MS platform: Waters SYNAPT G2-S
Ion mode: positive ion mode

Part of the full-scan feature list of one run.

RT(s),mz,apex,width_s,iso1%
771,182.471,2.9e2,8,-
772,115.385,4.7e2,14,-
772,283.825,4.3e2,11,-
772,115.222,4.0e2,9,-
772,114.126,3.4e2,17,-
772,115.216,3.4e2,7,-
772,180.370,2.8e2,15,-
773,182.210,3.6e2,16,-
773,306.306,2.9e2,12,-
774,226.179,4.1e2,10,-
776,115.326,4.4e2,7,-
776,182.124,4.2e2,8,-
776,120.535,3.7e2,7,-
777,114.109,4.7e2,10,-
777,182.059,4.5e2,13,-
777,120.040,4.3e2,8,-
777,115.779,4.0e2,11,-
777,182.575,3.9e2,15,-
777,182.517,3.8e2,6,-
777,115.460,3.5e2,11,-
777,487.152,3.3e2,9,-
778,182.559,5.0e2,15,-
778,115.949,4.0e2,15,-
778,114.038,3.7e2,9,-
778,182.055,3.2e2,10,-
779,281.049,3.7e2,6,-
779,277.125,3.0e2,8,-
780,115.579,4.4e2,7,-
780,115.253,4.2e2,5,-
781,115.490,3.3e2,7,-
781,115.499,2.7e2,10,-
782,118.297,4.0e2,6,-
782,182.987,3.2e2,5,-
782,259.116,3.1e2,15,-
783,115.441,4.9e2,18,-
783,115.306,3.7e2,14,-
783,115.418,3.4e2,10,-
784,114.027,4.5e2,10,-
784,459.472,3.1e2,16,-
785,810.370,4.1e2,28,-
